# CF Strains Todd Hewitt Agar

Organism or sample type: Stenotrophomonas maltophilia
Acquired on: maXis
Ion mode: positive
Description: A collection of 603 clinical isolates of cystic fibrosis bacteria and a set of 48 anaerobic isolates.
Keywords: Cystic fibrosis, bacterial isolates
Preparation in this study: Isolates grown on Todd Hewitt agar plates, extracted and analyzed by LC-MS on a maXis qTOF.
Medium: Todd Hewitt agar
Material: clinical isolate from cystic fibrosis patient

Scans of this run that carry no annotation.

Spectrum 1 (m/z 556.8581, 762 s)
          mz     Relative
    226.9510          100
    554.3625           98
    218.9151           88
    176.0661           73
    216.9227           70
    284.9068           66
     87.0441           61
    352.7929           60
    200.9549           59
    158.9670           58
    270.9669           58
    554.4421           58
    342.7675           56
    490.8099           54
    334.9146           53
    218.9746           52
    248.9563           52
    385.0373           51

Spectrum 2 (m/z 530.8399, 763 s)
          mz     Relative
    226.9501          100
    158.9651           22
    200.9493           16
     90.9793           16
    206.9108           12
    228.9614           12
    320.1575           11
    326.0140           11
    397.2329           11
     46.9871           11
    465.3565           10
    529.3256           10
    215.1642           10
    190.9077           10
     56.9841            9
    192.0368            9
    179.0266            9
    328.0092            9

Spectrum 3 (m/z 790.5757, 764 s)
          mz     Relative
    790.5751          100
    787.5775           73
    786.5793           29
    279.0833           23
    465.3553           20
    226.9452           19
    622.1602           17
    218.9226           16
    125.0817           16
    245.0728           16
    281.1045           15
    255.9781           15
    315.2041           15
    427.3774           15
    394.2354           14
    678.4554           14
    207.9674           13
    269.1096           13

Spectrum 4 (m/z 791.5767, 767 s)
          mz     Relative
    791.5781          100
    789.5480           49
    312.0498           20
    158.9652           19
    182.8970           17
    787.5876           16
    216.9231           14
    615.3537           14
    315.0079           13
    457.0141           13
    721.5708           13
    788.9324           13
    251.0951           12
    374.2481           12
    402.8251           12
    597.4809           12
    130.1620           12
    448.0488           12

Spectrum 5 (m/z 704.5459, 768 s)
          mz     Relative
    322.1654          100
    704.5403           84
    434.2927           82
    226.9496           68
    435.2913           65
    304.1532           58
    462.2867           57
    190.1228           53
    286.1427           48
    245.1117           44
    351.1642           35
    593.4170           28
    416.2802           28
    287.1534           27
    547.4363           26
    294.9387           23
    332.1431           23
    350.1598           22

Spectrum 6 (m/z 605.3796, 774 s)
          mz     Relative
    537.3934          100
    603.4091           47
    538.3942           31
    605.3759           16
    243.2805           15
    301.2031           14
    327.2213           14
    239.0879           14
    538.4467           13
    541.3976           13
    186.1230           13
    285.0143           12
    361.3530           12
    539.3842           12
    559.3073           12
    537.3227           11
    355.0742           10
    539.3981            9

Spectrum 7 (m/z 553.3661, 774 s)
          mz     Relative
    550.6253          100
    551.6355           48
    313.1885           20
    358.1819           18
    208.2026           18
    551.3580           18
    313.1358           18
    460.3713           17
    105.0535           13
    113.0615           13
    550.1723           13
    298.3464           13
    137.0590           12
    386.0954           11
    531.3093           11
    231.1354           11
    420.0731           11
    234.8130           10

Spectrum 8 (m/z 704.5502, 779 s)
          mz     Relative
    322.1686          100
    286.1441           97
    350.1609           88
    462.2902           81
    304.1537           76
    434.2921           73
    704.5429           67
    226.9521           48
    463.2869           47
    332.1474           38
    435.2909           38
    546.4232           34
    245.1178           31
    351.1630           30
    591.3884           28
    190.1227           28
    291.1274           19
    663.4559           19

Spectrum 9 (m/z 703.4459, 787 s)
          mz     Relative
    607.3891          100
    663.4523           93
    226.9508           64
    701.4096           53
    551.3232           53
    495.2573           33
    304.1543           27
    685.4249           21
    322.1586           21
    226.9801           19
    591.3865           17
    227.9557           16
    439.2129           16
    330.0009           15
    430.9223           15
    162.9613           14
    350.1601           14
    669.4191           14

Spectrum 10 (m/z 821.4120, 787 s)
          mz     Relative
    685.4383          100
    686.4386           75
    156.1355           17
    158.0914           17
    687.4431           17
    226.9513           14
    155.1199           12
    157.0815           12
    685.5058           12
    154.1113           11
    669.9962           10
    175.9577           10
    688.4556           10
    655.8286            9
    159.1003            9
    103.8957            9
    421.9183            9
    478.8535            8

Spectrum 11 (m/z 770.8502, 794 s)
          mz     Relative
    226.9506          100
    362.9217           68
    430.9108           48
    158.9616           20
    614.8166           16
    359.9747           16
    537.4177           16
    318.8320           15
    224.9065           14
    566.8904           13
    211.1212           12
    484.4972           12
     89.0662           11
    109.0871           11
    434.9850           11
    629.8743           11
    414.8534           11
    438.7703           11
